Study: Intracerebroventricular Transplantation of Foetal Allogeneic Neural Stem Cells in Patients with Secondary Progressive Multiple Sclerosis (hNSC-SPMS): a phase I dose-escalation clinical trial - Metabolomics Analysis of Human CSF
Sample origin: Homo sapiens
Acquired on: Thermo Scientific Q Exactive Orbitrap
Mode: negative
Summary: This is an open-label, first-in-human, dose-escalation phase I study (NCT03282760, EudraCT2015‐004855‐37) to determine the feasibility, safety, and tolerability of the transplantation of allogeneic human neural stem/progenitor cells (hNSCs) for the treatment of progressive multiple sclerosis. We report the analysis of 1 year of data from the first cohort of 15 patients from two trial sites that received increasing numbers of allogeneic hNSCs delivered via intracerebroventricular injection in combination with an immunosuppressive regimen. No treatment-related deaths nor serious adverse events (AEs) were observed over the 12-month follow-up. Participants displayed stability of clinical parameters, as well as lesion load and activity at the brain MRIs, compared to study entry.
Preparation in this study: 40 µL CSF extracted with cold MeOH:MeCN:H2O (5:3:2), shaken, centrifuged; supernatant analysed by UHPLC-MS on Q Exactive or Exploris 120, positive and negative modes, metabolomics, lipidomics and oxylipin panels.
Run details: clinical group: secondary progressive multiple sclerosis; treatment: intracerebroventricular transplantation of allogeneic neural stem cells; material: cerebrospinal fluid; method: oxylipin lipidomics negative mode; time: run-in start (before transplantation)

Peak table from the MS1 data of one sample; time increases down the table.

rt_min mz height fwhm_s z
2.21 567.0884 2.3e4 93 -
2.21 197.1176 2.3e4 76 -
2.22 224.0121 5.4e4 2 -
2.22 211.0972 3.1e4 19 -
2.22 144.0445 2.3e4 34 -
2.22 327.1449 2.3e4 23 -
2.22 275.1506 2.5e4 8 -
2.23 138.0185 7.1e4 5 -
2.23 329.1609 2.6e4 24 -
2.23 188.1001 2.3e4 17 -
2.23 313.1293 2.0e4 20 -
2.24 214.1444 1.3e5 3 -
2.24 213.1128 5.7e4 21 -
2.24 209.0789 6.2e4 13 -
2.24 539.2498 5.7e4 3 -
2.24 299.1501 3.2e4 23 -
2.24 584.1386 3.0e4 102 -
2.25 187.0969 2.4e5 17 -
2.25 311.0028 7.7e4 3 -
2.25 298.9540 3.4e4 3 -
2.25 169.0861 3.4e4 78 -
2.25 447.0825 2.7e4 91 -
2.25 278.0145 2.6e4 2 -
2.25 364.9459 2.5e4 1 -
2.25 365.9036 2.5e4 3 -
2.25 344.9605 2.4e4 2 -
2.25 732.1771 2.1e4 84 -
2.25 371.1710 2.1e4 19 -
2.25 256.2362 2.0e4 12 -
2.26 277.0157 2.0e5 3 -
2.26 535.9966 1.9e5 2 1
2.26 226.0064 1.9e5 3 -
2.26 339.9559 1.8e5 3 1
2.26 242.0376 1.7e5 3 -
2.26 243.0356 1.6e5 2 -
2.26 223.3747 1.5e5 2 -
2.26 227.0040 1.5e5 2 -
2.26 287.0446 1.5e5 3 -
2.26 329.9272 1.3e5 3 1
2.26 222.6797 1.2e5 2 -
2.26 343.9618 1.2e5 2 -
2.26 291.0160 8.8e4 2 -
2.26 279.0127 8.8e4 3 -
2.26 296.9587 7.2e4 3 -
2.26 485.9775 6.9e4 2 -
2.26 340.9644 6.5e4 3 -
2.26 309.0140 5.8e4 3 -
2.26 285.0034 4.8e4 3 -
2.26 331.0088 4.6e4 2 -
2.26 283.0862 4.6e4 2 -
2.26 297.9563 4.1e4 3 -
2.26 459.9990 3.9e4 2 -
2.26 342.9641 3.9e4 2 -
2.26 390.0767 3.8e4 146 -
2.26 333.9334 3.8e4 2 -
2.26 446.0850 3.7e4 147 -
2.26 324.9916 3.1e4 2 -
2.26 331.0710 2.9e4 2 -
2.26 283.1189 2.9e4 25 -
2.26 335.9608 2.5e4 4 -
2.26 411.9497 2.3e4 2 -
2.26 389.9386 2.0e4 1 -
2.26 240.0637 1.1e5 4 -
2.26 235.9259 7.3e4 64 -
2.26 511.1163 4.5e4 91 -
2.26 658.1582 4.2e4 140 -
2.26 323.9617 2.5e4 2 -
2.26 199.0218 2.4e4 36 -
2.26 756.0737 2.3e4 2 -
2.26 311.1501 2.2e4 13 -
2.27 257.1032 4.7e4 26 -
2.27 273.1350 4.1e4 43 -
2.27 125.0959 3.3e4 17 -
2.27 269.1030 2.1e4 21 -
2.27 292.9868 2.1e4 47 -
2.27 200.8804 2.0e4 77 -
2.27 239.0901 3.2e4 22 -
2.27 647.1290 2.1e4 80 -
2.29 164.9302 2.0e4 11 -
2.29 171.1018 2.2e5 32 1
2.29 118.9255 6.6e4 2 -
2.29 183.1019 4.0e4 34 -
2.29 245.1394 3.7e4 16 -
2.29 169.0499 2.0e4 8 -
2.30 235.9442 6.2e4 70 -
2.30 207.9307 4.2e4 54 -
2.30 153.0911 4.1e4 19 -
2.30 267.9288 2.7e4 52 -
2.30 357.9241 2.7e4 55 -
2.30 301.1662 2.1e4 17 -
2.30 230.9556 2.1e4 69 -
2.30 143.0338 2.1e4 22 -
2.31 331.2240 1.3e5 2 1
2.31 552.1488 2.3e4 39 -
2.32 297.0751 2.4e5 3 -
2.32 364.0215 1.0e5 3 -
2.32 299.0719 8.8e4 3 -
2.32 150.9877 8.1e4 3 -
2.32 506.0367 5.8e4 3 -
2.32 351.1303 5.7e4 3 -
